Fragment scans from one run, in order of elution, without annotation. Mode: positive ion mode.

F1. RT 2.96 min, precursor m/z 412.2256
410.2616 999 / 410.2116 821 / 410.1399 218 / 393.2152 228 / 393.1845 185 / 392.2134 191 / 382.2493 171 / 346.2379 165 / 287.1347 191 / 283.1096 218 / 253.1019 158 / 251.1224 188 / 247.1407 659 / 245.1798 211 / 245.1286 511 / 244.1145 221 / 219.1492 228 / 217.1381 702 / 200.0759 165 / 187.0861 277 / 180.1036 191 / 179.0756 168 / 172.1179 287 / 171.0667 221 / 166.0841 158 / 161.0987 195 / 159.1205 191 / 156.0788 195 / 155.0554 162 / 132.0994 224 / 132.0793 284 / 121.1086 165 / 120.0818 867 / 104.0522 231 / 86.0986 359 / 84.0848 165

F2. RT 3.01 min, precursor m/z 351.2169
349.6947 141 / 349.2647 185 / 349.2257 159 / 349.1763 344 / 343.1465 152 / 336.1785 155 / 333.2407 200 / 333.2118 167 / 332.1696 281 / 332.1197 178 / 331.1665 755 / 331.1034 144 / 320.9088 144 / 315.2032 344 / 315.1711 148 / 315.1074 155 / 314.1175 226 / 309.0924 141 / 282.1309 141 / 267.1913 141 / 251.1769 174 / 245.1781 133 / 229.1165 133 / 219.1195 999 / 201.1643 137 / 190.1223 152 / 188.0726 185 / 185.1356 148 / 179.1521 137 / 159.1165 211 / 142.0869 522 / 136.0564 152 / 120.0814 196 / 86.0988 211 / 84.0837 189 / 83.0472 159

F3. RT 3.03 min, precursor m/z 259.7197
259.7175 418 / 258.2051 185 / 258.0522 122 / 253.2224 137 / 250.7150 999 / 245.1057 174 / 244.1031 122 / 243.1287 178 / 243.0634 159 / 242.2140 584 / 241.1971 118 / 233.1938 462 / 216.1528 148 / 214.1794 107 / 212.1832 126 / 212.0376 152 / 206.1498 118 / 204.1757 141 / 197.1187 111 / 189.1721 111 / 180.1008 122 / 174.1496 118 / 171.0782 115 / 159.1140 240 / 152.1237 104 / 147.0807 118 / 145.1089 130 / 144.0868 118 / 137.0920 104 / 136.1205 118 / 130.0653 118 / 120.0816 218 / 110.0723 137 / 108.0854 104 / 105.0684 118 / 84.0773 107

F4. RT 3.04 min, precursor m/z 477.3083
477.3073 583 / 475.7521 96 / 475.2928 409 / 475.2539 192 / 474.2778 89 / 398.2364 67 / 381.1789 66 / 380.1711 345 / 379.1683 999 / 361.1567 96 / 359.1025 95 / 344.1968 70 / 313.2322 75 / 312.2280 269 / 277.1044 97 / 266.1655 105 / 265.1529 630 / 263.1424 169 / 261.1270 181 / 243.1125 85 / 229.1506 74 / 213.1594 587 / 201.1071 70 / 199.1443 89 / 187.1136 75 / 185.1659 594 / 184.0984 155 / 183.0438 79 / 175.0542 101 / 173.1299 129 / 166.0874 118 / 159.0587 154 / 155.1109 67 / 120.0825 311 / 91.0563 71 / 86.0968 298

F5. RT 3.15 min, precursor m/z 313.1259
313.1262 999 / 311.2125 22 / 311.1870 35 / 305.8625 19 / 303.1606 24 / 297.1871 54 / 296.2255 25 / 296.1532 31 / 293.2121 25 / 275.1965 34 / 275.1816 22 / 267.1111 29 / 265.1266 28 / 261.1479 32 / 259.0766 24 / 255.0836 21 / 253.1001 22 / 235.1649 26 / 233.1195 22 / 228.0776 18 / 221.1236 23 / 215.1791 45 / 189.1152 41 / 167.0963 19 / 159.1170 23 / 137.0595 25 / 136.0772 18 / 133.0985 18 / 132.1105 24 / 123.1184 22 / 107.0854 18 / 107.0478 21 / 105.0702 33 / 101.0605 22 / 93.0697 23 / 86.0960 26

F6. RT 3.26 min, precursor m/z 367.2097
367.2094 999 / 365.6617 166 / 365.2192 208 / 365.1939 141 / 365.1596 217 / 351.2279 114 / 350.1062 116 / 349.2384 121 / 349.1943 89 / 348.2290 153 / 347.1945 105 / 333.2081 116 / 311.2014 114 / 308.2214 107 / 307.7570 82 / 295.2213 107 / 287.1154 119 / 273.2115 94 / 271.1714 87 / 265.1942 128 / 263.1664 87 / 254.2004 96 / 249.1377 114 / 235.0837 164 / 211.1383 82 / 207.1115 125 / 180.0959 107 / 163.0725 80 / 156.0798 100 / 144.0795 87 / 137.0552 96 / 130.0665 87 / 120.0808 94 / 111.0453 171 / 107.0847 80 / 95.0484 94

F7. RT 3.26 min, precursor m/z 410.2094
408.2463 705 / 408.2084 437 / 408.1183 218 / 407.6964 260 / 400.7056 243 / 395.2872 222 / 395.2421 273 / 392.1942 252 / 373.1299 302 / 355.1199 285 / 353.7060 193 / 347.1684 214 / 314.1184 197 / 309.1320 369 / 302.2117 214 / 293.1869 189 / 285.1608 189 / 278.0925 185 / 246.1324 285 / 245.1268 747 / 244.1531 193 / 229.1508 277 / 218.1271 201 / 217.1372 902 / 213.1197 256 / 196.1329 999 / 184.0796 214 / 182.1096 210 / 168.1368 340 / 159.0783 197 / 156.0784 319 / 146.0972 411 / 138.0549 193 / 130.0492 222 / 120.0824 441 / 86.0993 311

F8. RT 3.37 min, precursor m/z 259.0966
259.0934 591 / 257.0670 106 / 247.1391 98 / 246.1182 86 / 242.2015 86 / 239.1539 74 / 238.0867 86 / 237.1195 77 / 231.1961 92 / 227.0793 74 / 225.0892 86 / 222.0924 106 / 208.1095 74 / 205.0980 154 / 204.1373 74 / 199.1594 100 / 188.1434 239 / 187.0919 216 / 173.0929 77 / 172.1375 89 / 172.1167 74 / 161.0562 95 / 150.1419 121 / 149.0589 411 / 143.0797 77 / 141.0571 89 / 135.0420 80 / 133.0942 95 / 131.0481 414 / 129.1425 98 / 124.0443 83 / 123.0446 999 / 120.0780 189 / 114.0860 80 / 95.0557 98 / 84.0793 142

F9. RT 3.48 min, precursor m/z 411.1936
411.1927 664 / 409.2352 258 / 409.1927 95 / 407.2228 87 / 392.1844 91 / 391.2534 106 / 339.1751 87 / 316.1019 79 / 297.0814 77 / 291.1274 91 / 287.1697 89 / 271.2091 106 / 265.1550 87 / 249.1100 77 / 236.1469 112 / 235.1507 271 / 229.1524 112 / 223.1600 87 / 217.1350 110 / 215.1343 79 / 198.1332 79 / 178.0604 203 / 177.0537 999 / 166.0850 79 / 164.0701 85 / 152.9941 91 / 149.1312 112 / 149.0544 118 / 148.0460 97 / 147.1065 79 / 147.0831 83 / 147.0443 498 / 146.0995 114 / 145.0245 93 / 116.0688 132 / 86.0974 211

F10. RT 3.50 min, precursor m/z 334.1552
334.1538 319 / 332.2269 42 / 332.1903 34 / 323.1305 32 / 318.1649 33 / 317.7417 28 / 315.2273 66 / 315.1362 31 / 309.2174 28 / 304.1016 29 / 297.2191 58 / 290.2101 29 / 283.1917 32 / 275.1752 29 / 272.1547 36 / 271.1295 50 / 269.1859 32 / 247.1473 33 / 233.1021 28 / 212.0548 29 / 175.1166 38 / 172.1055 28 / 163.1131 36 / 163.0629 31 / 149.1303 29 / 149.1158 29 / 149.0599 109 / 147.0689 33 / 138.0990 37 / 132.0801 61 / 131.0685 83 / 130.0661 999 / 123.0498 39 / 121.0642 29 / 117.0710 29 / 84.0821 27

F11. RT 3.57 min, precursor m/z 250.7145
242.2097 999 / 241.7458 152 / 240.1568 147 / 234.2026 162 / 233.1939 679 / 233.1167 162 / 232.8374 203 / 214.1973 172 / 210.1501 177 / 209.1641 279 / 209.1319 254 / 208.1805 203 / 206.1005 147 / 204.1161 172 / 203.1414 183 / 199.1574 304 / 187.1575 177 / 180.0464 162 / 177.1454 188 / 164.0266 167 / 159.1221 294 / 157.0985 254 / 153.1359 264 / 149.1082 142 / 147.1133 177 / 142.0770 172 / 135.1155 157 / 131.9048 269 / 131.0844 162 / 128.0658 208 / 127.1584 152 / 114.9053 142 / 112.0780 162 / 95.0837 193

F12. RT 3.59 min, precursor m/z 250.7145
250.7148 160 / 242.2119 999 / 239.1770 202 / 233.1959 822 / 233.0513 57 / 232.0941 72 / 227.1487 68 / 220.1873 64 / 216.8073 57 / 215.1542 60 / 213.1604 128 / 211.1643 94 / 211.1458 100 / 210.7855 60 / 209.9826 66 / 199.1658 270 / 195.0713 70 / 193.0390 75 / 187.1544 75 / 185.0830 58 / 185.0538 107 / 179.1523 60 / 178.1397 60 / 171.1176 68 / 164.0724 68 / 159.1196 138 / 157.0983 87 / 140.1035 117 / 129.1394 94 / 129.0708 74 / 112.0778 89 / 95.0861 64 / 93.0691 122 / 84.0821 140 / 83.0844 75

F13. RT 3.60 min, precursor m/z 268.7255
259.7222 37 / 251.2176 97 / 250.7149 134 / 242.2110 999 / 239.2124 31 / 237.1943 31 / 234.1980 66 / 233.1947 377 / 215.1879 30 / 211.1831 32 / 198.1627 36 / 195.1192 34 / 194.1646 39 / 193.1635 30 / 192.1575 39 / 186.1558 31 / 186.1394 34 / 185.1504 31 / 185.1335 31 / 184.1293 34 / 178.1414 140 / 171.1141 35 / 166.1472 31 / 161.1345 44 / 159.1158 49 / 147.1180 64 / 142.0754 37 / 133.0985 59 / 129.0681 35 / 120.0802 30 / 119.0903 59 / 108.0895 43 / 107.0849 57 / 106.0933 39 / 93.0700 32 / 83.0864 45

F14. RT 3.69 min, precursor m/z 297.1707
297.1705 999 / 295.2202 44 / 287.1624 49 / 287.1222 45 / 285.1608 446 / 284.0762 42 / 283.1429 139 / 279.1086 71 / 270.1385 79 / 269.1301 169 / 250.1600 42 / 245.1515 51 / 239.1575 81 / 226.1470 39 / 225.1387 132 / 217.1463 44 / 212.1306 56 / 211.1257 313 / 210.1126 57 / 209.1115 78 / 207.1041 43 / 187.0855 40 / 184.0901 43 / 182.1068 45 / 180.1043 70 / 164.0717 93 / 136.0750 109 / 127.0953 57 / 126.0919 813 / 126.0667 42 / 125.0857 265 / 124.0768 255 / 110.0733 39 / 96.0295 55 / 83.0872 311 / 83.0720 44

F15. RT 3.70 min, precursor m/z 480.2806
480.2865 999 / 478.3223 310 / 478.2610 350 / 478.2151 303 / 478.1578 186 / 477.3801 609 / 477.3213 222 / 477.1900 222 / 464.2952 241 / 464.1724 241 / 462.2638 354 / 461.2803 335 / 461.2394 208 / 460.3192 215 / 460.2642 230 / 354.1779 222 / 337.2513 204 / 329.1645 259 / 323.2374 186 / 297.0769 219 / 294.1522 222 / 294.1029 186 / 269.1867 230 / 251.1798 248 / 213.1637 211 / 199.1456 376 / 197.1299 197 / 189.1264 182 / 181.1072 244 / 180.0998 255 / 159.0854 215 / 157.1030 354 / 147.1142 186 / 133.0657 219 / 126.0230 233 / 86.0966 259

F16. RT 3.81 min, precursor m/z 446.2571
444.7091 461 / 444.2656 862 / 444.1817 589 / 430.2644 444 / 429.2991 555 / 428.3269 589 / 428.2522 913 / 428.1963 546 / 427.2848 589 / 427.1869 521 / 426.2477 555 / 426.1893 999 / 411.2274 529 / 409.2717 700 / 400.2146 435 / 302.1820 598 / 287.2016 470 / 285.1285 580 / 285.0771 580 / 283.2435 606 / 263.1404 649 / 261.1224 606 / 253.1929 623 / 210.1378 435 / 205.1215 452 / 205.0920 461 / 204.1423 470 / 175.1568 623 / 173.1333 452 / 166.0818 435 / 165.0925 683 / 159.0881 572 / 145.1048 871 / 136.0619 802 / 129.1039 521 / 86.0959 691

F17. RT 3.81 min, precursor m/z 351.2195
351.2156 999 / 349.6509 550 / 349.2040 310 / 349.1703 287 / 334.1559 287 / 333.2068 364 / 331.1893 380 / 328.6846 310 / 313.1971 356 / 308.2059 302 / 303.1948 271 / 299.1652 294 / 290.2217 418 / 273.1840 341 / 272.1703 302 / 271.1674 333 / 239.1787 341 / 237.1629 302 / 235.1391 279 / 233.1185 356 / 209.0798 287 / 206.1158 333 / 195.0751 271 / 187.1447 279 / 180.0370 271 / 171.1129 387 / 159.1213 356 / 153.0870 465 / 140.0756 294 / 137.0461 279 / 129.1313 318 / 129.1030 426 / 129.0675 341 / 113.0587 403 / 91.0585 310 / 85.0608 318

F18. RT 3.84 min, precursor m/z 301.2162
301.2151 999 / 299.1073 116 / 299.0544 134 / 288.1066 134 / 283.2646 100 / 283.2068 188 / 279.0988 76 / 268.1428 86 / 265.1972 104 / 265.1403 139 / 255.2087 104 / 245.1353 90 / 233.1956 74 / 232.1663 93 / 219.1337 144 / 214.0568 70 / 194.0288 97 / 185.1311 109 / 183.1149 107 / 175.1467 121 / 173.1317 70 / 163.0310 107 / 161.1332 183 / 155.1478 70 / 154.1322 74 / 147.1169 88 / 145.1001 121 / 141.0925 76 / 135.1185 155 / 134.1025 111 / 131.0882 137 / 121.1023 132 / 120.0777 72 / 105.0729 72 / 86.0958 67 / 84.0804 72

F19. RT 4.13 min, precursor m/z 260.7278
259.1711 51 / 251.2120 77 / 251.1563 50 / 243.2190 999 / 239.1754 68 / 236.1999 68 / 235.1995 52 / 234.1992 123 / 225.1948 65 / 222.1867 70 / 216.1764 87 / 213.1865 89 / 200.1677 68 / 199.1468 111 / 193.1666 179 / 192.9498 64 / 188.1645 95 / 187.1496 61 / 185.1332 79 / 177.0546 50 / 166.1390 82 / 163.1478 70 / 162.0987 52 / 159.1304 60 / 158.1251 57 / 153.1217 52 / 149.1303 68 / 147.1159 85 / 144.1086 58 / 133.1000 50 / 131.0823 64 / 129.8459 48 / 109.1022 58 / 107.0845 48 / 95.0818 94 / 83.0865 135

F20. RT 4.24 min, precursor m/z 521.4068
521.4047 850 / 519.4160 999 / 519.3066 67 / 518.3187 36 / 503.3881 27 / 502.4096 40 / 501.4031 57 / 501.3209 31 / 483.3926 30 / 455.3124 30 / 450.3533 37 / 449.3474 24 / 448.3362 33 / 431.3371 20 / 430.3294 32 / 412.3201 47 / 394.3093 35 / 337.2544 22 / 311.2271 23 / 213.1638 23 / 211.1456 28 / 203.1409 22 / 199.1497 23 / 185.1311 23 / 175.1493 26 / 147.1179 31 / 86.0956 28

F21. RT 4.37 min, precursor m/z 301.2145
301.2170 999 / 284.1075 145 / 281.1777 178 / 281.0878 111 / 280.1651 169 / 278.1397 256 / 259.0640 120 / 255.2093 363 / 251.1144 120 / 237.1528 120 / 233.1645 161 / 230.1138 178 / 217.1952 145 / 215.1831 132 / 215.0710 157 / 201.1270 111 / 184.0276 165 / 178.1305 116 / 165.0197 107 / 163.1109 116 / 161.1114 124 / 157.1010 120 / 156.0788 111 / 149.1314 161 / 149.0026 107 / 145.1061 210 / 144.0462 128 / 139.0731 124 / 138.1360 103 / 135.1144 136 / 133.1044 145 / 130.0813 140 / 127.0742 128 / 125.0946 116 / 109.1008 132 / 93.0698 165

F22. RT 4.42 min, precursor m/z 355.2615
355.2570 999 / 353.2346 265 / 353.1588 44 / 338.2751 24 / 337.2470 49 / 323.1219 25 / 310.1583 23 / 305.1233 94 / 299.2369 28 / 290.2147 27 / 287.1164 32 / 281.1383 24 / 261.1784 44 / 255.2121 28 / 248.1831 25 / 246.0448 23 / 245.1948 26 / 227.1811 31 / 227.1366 42 / 225.1637 38 / 225.0988 23 / 215.1779 49 / 213.1604 81 / 213.0906 27 / 208.1087 24 / 192.1386 36 / 183.1192 28 / 159.1174 84 / 157.1015 32 / 147.0449 43 / 146.1079 24 / 145.1024 24 / 133.1027 98 / 131.0849 49 / 117.0687 28 / 81.0717 27

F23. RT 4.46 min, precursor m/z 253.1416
253.1390 999 / 251.1744 57 / 249.1278 96 / 245.1712 109 / 241.1268 70 / 240.1172 55 / 238.1171 55 / 237.2185 47 / 236.1491 42 / 235.1683 83 / 234.1875 70 / 224.1392 65 / 222.1021 34 / 221.1027 65 / 220.1314 52 / 214.1166 62 / 213.1132 96 / 211.0255 70 / 208.0936 65 / 180.0841 65 / 178.1460 70 / 147.1125 65 / 135.0785 96 / 125.9861 49 / 123.0449 62 / 119.0838 55 / 110.9927 68 / 93.0706 65 / 92.0558 29

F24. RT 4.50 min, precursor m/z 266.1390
266.1405 174 / 263.1506 238 / 254.1373 133 / 253.8801 155 / 251.1429 244 / 249.1499 193 / 247.1432 89 / 242.1337 682 / 238.1884 98 / 234.2654 114 / 234.1307 89 / 233.1297 999 / 224.1254 752 / 219.1446 101 / 217.0752 111 / 215.2235 127 / 215.1123 190 / 213.0813 92 / 206.1084 159 / 202.1305 127 / 198.1683 165 / 198.0924 111 / 198.0726 92 / 196.0972 92 / 192.0950 117 / 187.1526 146 / 180.0993 124 / 179.0922 447 / 177.0811 212 / 170.0833 117 / 150.0573 308 / 141.1228 120 / 123.0414 136 / 119.0858 89 / 107.0845 108 / 95.0882 92

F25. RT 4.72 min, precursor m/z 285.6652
283.1638 352 / 274.1573 225 / 272.1554 423 / 263.1541 179 / 260.1463 58 / 260.0836 61 / 254.1416 60 / 251.1399 274 / 251.0874 70 / 242.1381 247 / 233.1320 515 / 233.0786 61 / 224.1254 999 / 218.1270 110 / 217.8072 75 / 215.1211 310 / 209.1264 86 / 207.1070 70 / 206.1139 200 / 195.0692 72 / 185.1297 77 / 180.1076 70 / 178.0905 77 / 175.1569 61 / 166.0824 135 / 164.0696 64 / 150.0784 61 / 150.0634 77 / 135.0562 61 / 121.0697 69 / 97.1087 67

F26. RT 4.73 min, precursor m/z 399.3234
399.3218 298 / 397.3052 82 / 397.2594 72 / 397.2076 27 / 390.7795 37 / 383.3177 29 / 382.3152 141 / 382.2673 48 / 381.3110 999 / 379.3103 49 / 364.2945 108 / 363.2997 275 / 341.2477 35 / 334.2764 67 / 293.2198 40 / 282.1478 27 / 282.0080 26 / 252.1924 27 / 231.2123 46 / 225.0895 28 / 223.1709 24 / 215.1560 27 / 200.1278 38 / 199.1284 25 / 185.1214 38 / 181.1043 33 / 168.1019 52 / 159.1185 30 / 147.1154 31 / 140.1039 27 / 133.0990 25 / 115.0389 25 / 109.1039 40 / 83.0506 24 / 82.0752 27 / 81.0704 54

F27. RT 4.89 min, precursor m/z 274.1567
272.1536 757 / 271.1608 218 / 271.1264 153 / 265.7186 247 / 264.3337 228 / 264.1058 153 / 263.1554 311 / 262.8687 183 / 262.7951 153 / 260.1737 198 / 260.1449 317 / 259.1745 208 / 259.1228 242 / 255.2005 188 / 255.1621 188 / 246.1237 208 / 242.1343 292 / 234.1515 257 / 233.1308 999 / 228.0961 168 / 224.1262 826 / 213.0303 163 / 206.1219 297 / 196.0857 158 / 191.0905 173 / 178.1334 173 / 172.0806 178 / 171.1155 198 / 159.1140 183 / 150.0633 168 / 145.1024 163 / 137.0605 237 / 113.9641 223 / 97.1048 183 / 85.0653 257 / 83.0834 153

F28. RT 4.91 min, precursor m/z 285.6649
283.1566 81 / 274.1602 169 / 272.1559 371 / 263.3251 68 / 263.1498 389 / 260.1473 193 / 258.0771 61 / 254.1407 59 / 251.0964 87 / 242.1344 300 / 234.1301 157 / 233.1305 739 / 233.0794 79 / 224.1262 999 / 215.1209 558 / 213.1314 76 / 209.1233 140 / 206.1083 145 / 205.0443 65 / 197.1326 59 / 182.1012 106 / 174.0756 71 / 169.0903 70 / 165.9518 64 / 120.0901 61 / 107.0890 62 / 98.9747 93 / 93.0715 70 / 86.0805 71 / 85.0665 95 / 81.0731 73

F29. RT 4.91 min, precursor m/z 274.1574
274.1537 688 / 272.1628 361 / 272.1396 562 / 272.1038 302 / 265.2085 218 / 265.1361 269 / 263.1475 487 / 260.1474 504 / 259.1715 999 / 250.0903 218 / 247.0897 243 / 239.1858 227 / 237.1646 227 / 237.0852 411 / 234.1330 210 / 233.1270 739 / 231.1746 277 / 225.1331 395 / 224.1213 504 / 219.0615 269 / 215.1196 957 / 214.0944 411 / 209.1172 353 / 206.1150 235 / 200.1075 319 / 196.1170 479 / 196.0913 327 / 195.1214 218 / 176.1232 336 / 175.1472 210 / 146.1033 218 / 129.0668 260 / 119.0842 252 / 113.9627 319 / 84.0551 269

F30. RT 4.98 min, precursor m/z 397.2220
395.2923 116 / 395.2384 81 / 381.3124 65 / 380.2225 52 / 379.3363 72 / 379.2927 111 / 379.2112 215 / 361.2041 208 / 359.1862 66 / 343.1827 56 / 325.1772 49 / 314.1659 68 / 313.1620 799 / 295.1519 196 / 293.1411 87 / 277.1463 143 / 259.1299 100 / 249.1538 47 / 240.0936 70 / 239.0916 999 / 239.0541 57 / 222.0837 97 / 221.0808 858 / 221.0295 47 / 203.0694 154 / 197.0498 48 / 185.0997 48 / 183.0297 86 / 179.0675 82 / 179.0320 95 / 155.0322 72 / 147.0439 49 / 133.0655 71 / 123.0447 50 / 93.0692 49 / 85.0657 63

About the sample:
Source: Mus musculus
MS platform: maXis
Preparation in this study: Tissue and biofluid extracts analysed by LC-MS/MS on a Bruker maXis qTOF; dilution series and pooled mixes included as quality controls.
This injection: material: cecum; treatment: poly I:C, no Streptococcus
Project: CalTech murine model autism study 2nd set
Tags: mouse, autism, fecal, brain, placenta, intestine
